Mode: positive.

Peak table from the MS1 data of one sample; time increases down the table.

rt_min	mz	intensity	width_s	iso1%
16.92	643.580	3.2e1	3	-
16.92	615.556	2.8e1	5	-
16.92	415.297	2.3e1	6	-
16.92	520.492	2.2e1	4	-
16.92	717.577	1.7e1	4	-
16.92	693.625	1.7e1	6	-
16.92	500.525	1.7e1	6	-
16.92	485.391	1.5e1	4	-
16.93	593.581	5.3e1	11	-
16.93	647.628	4.0e1	11	-
16.93	574.535	3.6e1	4	-
16.93	522.503	3.3e1	18	-
16.93	559.493	2.9e1	8	-
16.93	532.481	2.4e1	7	-
16.93	341.267	1.9e1	6	-
16.93	331.217	1.7e1	5	-
16.93	495.481	1.2e1	4	-
16.94	644.615	5.0e1	10	-
16.94	672.646	4.7e1	10	-
16.94	657.606	3.3e1	5	-
16.94	711.658	2.9e1	5	-
16.94	546.500	2.9e1	32	-
16.94	533.483	2.6e1	16	-
16.94	597.623	2.0e1	3	-
16.94	544.477	1.8e1	5	-
16.94	327.261	1.5e1	5	-
16.95	562.530	3.9e1	7	-
16.95	569.576	2.5e1	3	-
16.95	542.561	2.1e1	7	-
16.95	486.507	9.1e0	8	-
16.95	112.018	8.6e0	4	-
16.95	607.598	5.2e1	7	-
16.95	662.649	5.1e1	6	-
16.95	521.475	2.5e1	7	-
16.95	611.629	2.2e1	3	-
16.95	525.525	1.9e1	3	-
16.96	401.292	3.8e1	5	-
16.96	659.638	3.7e1	4	-
16.96	574.539	3.6e1	3	-
16.96	698.645	3.4e1	5	-
16.96	520.481	3.1e1	6	-
16.96	560.522	2.9e1	4	-
16.96	546.511	2.7e1	4	-
16.97	621.618	4.4e1	5	-
16.97	704.686	3.8e1	7	-
16.97	526.534	3.7e1	8	-
16.97	957.568	3.0e1	5	-
16.97	716.690	2.9e1	7	-
16.97	572.500	2.7e1	5	-
16.97	496.486	2.4e1	6	-
16.97	730.714	2.3e1	5	-
16.97	555.572	2.0e1	6	-
16.97	533.491	1.8e1	5	-
16.98	670.622	3.2e1	7	-
16.98	597.498	2.3e1	6	-
16.98	501.404	1.6e1	3	-
16.99	543.459	2.2e1	5	-
16.99	112.093	1.9e1	3	-
16.99	484.386	1.7e1	4	-
16.99	715.703	1.3e1	3	-
17.00	685.434	3.4e1	5	-
17.00	473.352	2.0e1	5	-
17.00	533.380	1.9e1	3	-
17.00	136.024	1.1e1	7	-
17.01	360.332	4.7e1	5	-
17.01	175.152	2.8e1	3	-
17.01	284.189	5.1e1	4	-
17.01	226.183	5.0e1	3	-
17.01	193.164	2.7e1	5	-
17.02	678.697	4.1e1	4	-
17.02	955.630	2.8e1	6	-
17.03	599.547	3.6e1	5	-
17.03	643.592	3.5e1	4	-
17.04	538.528	4.7e1	3	-
17.04	649.651	3.9e1	5	-
17.04	611.639	2.9e1	6	-
17.04	749.694	1.7e1	4	-
17.05	698.659	4.3e1	6	-
17.05	683.647	3.7e1	4	-
17.06	539.528	3.3e1	4	-
17.06	508.495	3.1e1	4	-
17.06	531.377	1.7e1	4	-
17.06	615.552	5.0e1	5	-
17.06	614.558	4.4e1	4	-
17.06	551.534	3.8e1	7	-
17.06	544.484	2.6e1	4	-
17.06	506.472	2.0e1	7	-
17.06	366.325	1.7e1	3	-
17.07	605.577	5.2e1	5	-
17.07	567.566	5.2e1	25	-
17.07	637.639	5.1e1	15	-
17.07	702.677	5.1e1	3	-
17.07	663.660	5.0e1	23	-
17.07	692.701	4.9e1	3	-
17.07	589.543	3.9e1	10	-
17.07	560.512	3.8e1	9	-
17.07	705.688	3.3e1	3	-
17.07	584.522	2.8e1	6	-
17.07	766.732	1.8e1	5	-
17.07	893.497	1.7e1	9	-
17.08	686.656	5.1e1	17	52
17.08	645.609	5.0e1	4	-
17.08	357.267	4.8e1	12	-
17.08	704.705	4.5e1	6	-
17.08	574.526	4.1e1	6	-
17.08	546.503	3.8e1	5	-
17.08	534.507	3.6e1	10	-
17.08	738.716	3.2e1	9	-
17.08	509.481	2.9e1	5	-
17.08	639.563	2.6e1	6	-
17.09	673.637	4.4e1	10	-
17.09	661.642	4.3e1	6	-
17.09	601.554	4.2e1	3	-
17.09	560.522	4.1e1	9	-
17.09	419.318	3.5e1	7	-
17.09	217.110	3.2e1	22	-
17.09	429.324	2.9e1	5	-
17.09	738.693	2.8e1	8	-
17.09	415.299	2.7e1	9	-
17.09	129.992	2.4e1	41	-
17.09	526.425	1.9e1	5	-
17.09	473.352	1.9e1	5	-
17.10	657.599	3.9e1	6	-
17.10	547.499	3.9e1	16	-
17.10	681.634	3.8e1	5	-
17.10	522.512	3.4e1	11	-
17.10	683.627	2.9e1	5	-
17.10	533.487	2.8e1	10	-
17.10	484.392	2.3e1	15	-
17.11	623.626	5.2e1	9	-
17.11	553.556	4.4e1	22	-
17.11	575.537	4.3e1	7	-
17.11	642.592	4.2e1	4	-
17.11	700.677	3.8e1	6	-
17.11	587.519	3.6e1	4	-
17.11	443.336	3.4e1	11	-
17.11	625.649	2.5e1	5	-
17.12	688.674	5.4e1	9	-
17.12	656.615	5.3e1	10	-
17.12	536.514	4.9e1	10	-
17.12	565.551	4.8e1	8	-
17.12	669.608	3.6e1	8	-
17.12	573.509	3.4e1	8	-
17.12	742.719	2.7e1	4	-
17.12	505.455	2.3e1	6	-
17.12	518.473	2.2e1	3	-
17.12	619.428	1.6e1	6	-
17.12	603.553	5.1e1	6	-
17.12	680.692	4.8e1	6	-
17.12	685.652	3.8e1	12	-
17.12	569.598	3.1e1	8	-
17.12	729.660	2.8e1	4	-
17.12	558.506	2.7e1	8	-
17.12	525.525	2.7e1	9	-
17.12	557.471	2.3e1	5	-
17.12	368.396	2.2e1	4	-
17.12	509.487	1.9e1	2	-
17.12	751.741	1.9e1	4	-
17.13	617.576	4.8e1	6	-
17.13	570.471	3.9e1	7	-
17.13	714.670	3.5e1	4	-
17.13	313.244	3.2e1	8	-
17.13	701.667	3.1e1	4	-
17.13	586.527	2.9e1	4	-
17.13	639.654	2.9e1	3	-
17.13	529.438	2.8e1	8	-
17.13	457.341	1.4e1	6	-
17.14	629.575	4.9e1	16	-
17.14	112.091	2.6e1	11	-
17.15	670.618	4.4e1	4	-
17.15	524.518	4.3e1	3	-
17.15	526.538	4.0e1	8	-
17.15	698.666	3.4e1	4	-
17.15	385.300	3.1e1	10	-
17.15	555.574	2.2e1	4	-
17.15	528.422	2.1e1	4	-
17.16	572.523	4.2e1	5	-
17.16	734.703	3.9e1	3	-
17.16	643.599	3.3e1	4	-
17.16	723.693	3.1e1	4	-
17.16	760.724	2.5e1	6	-
17.16	459.329	1.6e1	6	-
17.16	516.447	1.2e1	6	-
17.17	146.986	3.7e1	28	-
17.17	732.728	3.5e1	3	-
17.17	722.530	3.1e1	4	-
17.17	611.637	3.0e1	4	-
17.17	102.093	2.7e1	7	-
17.17	533.378	2.3e1	8	-
17.17	506.460	2.2e1	3	-
17.17	666.457	2.1e1	6	-
17.17	355.284	2.0e1	5	-
17.17	746.540	1.9e1	4	-
17.17	486.510	1.5e1	10	-
17.17	158.969	1.4e1	8	-
17.17	661.635	5.1e1	4	-
17.17	613.550	3.6e1	6	-
17.17	507.477	1.8e1	6	-
17.17	1348.904	1.6e1	4	-
17.17	491.439	1.3e1	6	-
17.18	562.541	4.8e1	2	-
17.18	671.626	4.1e1	16	-
17.18	706.513	3.1e1	7	-
17.18	391.296	3.0e1	6	-
17.18	845.655	2.7e1	6	-
17.18	265.964	2.5e1	10	-
17.18	355.291	1.9e1	4	-
17.19	549.515	5.1e1	9	-
17.19	522.501	4.6e1	5	-
17.19	731.685	2.9e1	2	-
17.19	570.483	2.9e1	4	-
17.19	391.290	2.9e1	5	-
17.19	541.554	2.3e1	7	-
17.19	703.423	2.0e1	5	-
17.20	690.685	4.8e1	3	-
17.20	672.632	4.6e1	3	-
17.20	696.673	4.1e1	7	-
17.20	539.542	4.1e1	12	-
17.20	657.614	3.8e1	4	-
17.20	641.577	3.2e1	5	-
17.20	421.335	3.1e1	5	-
17.20	711.689	2.8e1	5	-
17.20	774.548	2.3e1	5	-
17.20	774.718	1.8e1	5	-
17.20	149.027	1.2e1	6	-
17.21	413.279	4.4e1	14	-
17.21	401.297	4.3e1	18	-
17.21	615.561	4.2e1	6	-
17.21	103.960	2.8e1	17	-
17.21	407.334	1.8e1	4	-
17.21	105.960	1.2e1	4	-
17.22	182.194	5.3e1	30	-
17.22	399.314	4.2e1	5	-
17.22	597.616	3.3e1	14	-
17.22	585.512	2.8e1	3	-
17.22	758.753	2.3e1	5	-
17.22	495.464	1.8e1	5	-
17.23	565.546	4.9e1	4	-
17.23	419.319	4.4e1	8	-
17.23	546.500	3.7e1	3	-
17.23	518.463	3.2e1	5	-
17.23	689.670	3.2e1	8	-
17.23	511.504	2.4e1	11	-
17.23	531.472	2.3e1	4	-
17.23	408.364	1.7e1	4	-
17.23	659.629	5.3e1	2	-
17.23	445.327	3.9e1	12	-
17.23	563.536	3.7e1	5	-
17.23	746.705	3.3e1	5	-
17.23	527.537	2.8e1	3	-
17.23	415.308	2.3e1	3	-
17.23	507.466	2.0e1	6	-
17.23	776.743	1.7e1	8	-
17.23	742.744	1.5e1	5	-
17.23	751.743	1.4e1	5	-
17.23	699.219	1.3e1	3	-
17.23	503.444	1.2e1	3	-
17.24	589.550	4.8e1	18	-
17.24	617.583	4.7e1	4	-
17.24	654.609	4.4e1	6	-
17.24	712.666	3.4e1	11	-
17.24	112.089	3.2e1	2	-
17.24	429.319	2.8e1	4	-
17.24	473.360	2.7e1	8	41
17.24	542.570	2.7e1	7	-
17.24	480.453	2.6e1	6	-
17.24	530.472	2.3e1	4	-
17.24	599.645	1.0e1	3	-
17.25	696.658	4.6e1	4	-
17.25	525.517	3.0e1	10	-
17.25	684.206	3.0e1	7	71
17.25	489.352	2.7e1	4	-
17.25	498.502	2.6e1	3	-
17.25	558.504	2.0e1	4	-
17.25	527.435	1.5e1	4	-
17.26	628.589	4.4e1	6	-
17.26	586.530	3.8e1	6	-
17.26	703.671	3.7e1	8	-
17.26	687.660	3.6e1	4	-
17.26	573.522	3.3e1	5	-
17.26	556.582	3.3e1	4	-
17.26	738.705	3.0e1	2	-
17.26	519.468	2.1e1	5	-
17.26	366.330	1.3e1	5	-
17.27	629.568	4.2e1	5	-
17.27	671.626	3.9e1	3	-
17.27	537.521	3.7e1	6	-
17.27	487.376	3.5e1	5	-
17.27	496.491	3.3e1	5	-
17.27	526.441	3.0e1	4	-
17.27	519.458	2.6e1	9	-
17.27	707.728	2.4e1	6	-
17.27	414.280	1.7e1	9	-
17.28	665.677	4.3e1	7	-
17.28	534.505	4.1e1	9	-
17.28	546.505	3.1e1	3	-
17.28	545.472	2.6e1	4	-
17.28	621.446	2.4e1	3	-
17.28	959.590	1.4e1	3	-
17.28	656.612	4.6e1	6	-
17.28	510.504	3.8e1	4	-
17.28	401.289	3.7e1	8	-
17.28	526.537	3.4e1	7	-
17.28	496.473	3.0e1	6	-
17.28	782.735	2.1e1	5	-
17.28	158.969	2.0e1	9	-
17.28	136.023	1.2e1	9	-
17.29	717.712	1.9e1	4	-
17.29	500.517	1.6e1	3	-
17.30	561.517	3.9e1	27	-
17.30	573.505	3.6e1	3	-
17.30	399.312	3.5e1	6	-
17.30	532.484	3.0e1	15	-
17.30	555.582	2.9e1	4	-
17.30	598.614	2.8e1	5	-
17.30	102.092	2.6e1	10	-
17.30	495.475	2.1e1	5	-
17.30	619.446	2.0e1	5	-
17.30	454.424	1.9e1	4	-
17.30	542.585	1.8e1	6	-
17.31	686.647	5.0e1	5	-
17.31	627.558	4.4e1	7	-
17.31	710.660	4.4e1	5	-
17.31	575.535	4.3e1	9	-
17.31	512.518	3.8e1	4	-
17.31	508.483	3.7e1	4	-
17.31	535.504	3.5e1	7	-
17.31	421.342	2.6e1	4	-
17.31	470.475	1.6e1	4	-
17.31	124.090	1.3e1	4	-
17.32	690.682	4.9e1	3	-
17.32	599.529	4.0e1	18	-
17.32	685.634	3.8e1	13	-
17.32	711.663	3.5e1	4	-
17.32	487.374	3.2e1	3	-
17.32	750.739	2.9e1	6	-
17.32	528.427	2.2e1	3	-
17.32	727.676	1.9e1	5	-
17.32	226.962	1.6e1	5	-
17.32	486.503	1.3e1	5	-
17.33	684.627	4.5e1	6	-
17.33	697.641	3.7e1	4	-
17.33	217.111	3.7e1	5	-
17.33	686.459	3.3e1	6	-
17.33	544.491	2.8e1	7	-
17.33	527.546	2.3e1	4	-
17.33	438.390	2.0e1	3	-
17.33	492.455	1.9e1	8	-
17.33	484.490	1.7e1	2	-
17.34	720.707	5.0e1	5	-
17.34	524.516	4.8e1	9	-
17.34	563.533	4.5e1	5	-
17.34	445.322	3.0e1	6	-
17.34	664.469	2.9e1	4	-
17.34	391.287	2.8e1	6	-
17.34	112.089	2.3e1	8	-
17.34	103.963	1.9e1	6	-
17.34	637.641	5.1e1	4	-
17.34	587.531	4.1e1	22	-
17.34	217.106	3.3e1	5	-
17.34	385.301	2.9e1	6	-
17.34	555.573	2.7e1	3	-
17.34	380.326	2.2e1	6	-
17.34	331.213	1.9e1	6	-
17.35	658.630	5.2e1	4	-
17.35	565.547	5.2e1	4	-
17.35	700.652	4.8e1	7	-
17.35	553.543	4.4e1	4	-
17.35	709.523	3.0e1	5	-
17.35	410.353	1.5e1	8	-
17.35	407.338	1.5e1	6	-
17.35	479.441	1.3e1	6	-
17.36	689.639	3.7e1	6	-
17.36	520.491	3.1e1	5	-
17.36	752.719	2.6e1	8	-
17.36	528.554	2.1e1	8	-
17.36	408.362	1.8e1	4	-
17.36	452.410	1.7e1	5	-
17.36	480.460	1.7e1	4	-
17.37	551.529	4.3e1	8	-
17.37	573.514	3.7e1	5	-
17.37	546.504	3.5e1	3	-
17.37	406.338	2.9e1	4	-
17.37	570.594	2.8e1	6	-
17.37	544.482	2.6e1	5	-
17.38	696.659	4.3e1	5	-
17.38	691.535	4.1e1	8	-
17.38	726.687	2.8e1	5	-
17.39	642.596	4.9e1	15	-
17.39	698.654	4.5e1	11	-
17.39	724.669	3.7e1	3	-
17.39	519.468	2.5e1	3	-
17.39	554.563	5.4e1	6	-
17.39	663.659	5.2e1	7	-
17.39	656.614	4.7e1	3	-
17.39	641.579	3.9e1	6	-
17.39	748.732	3.7e1	7	-
17.39	537.513	3.6e1	4	-
17.39	713.653	3.2e1	4	-
17.39	511.502	3.1e1	13	-
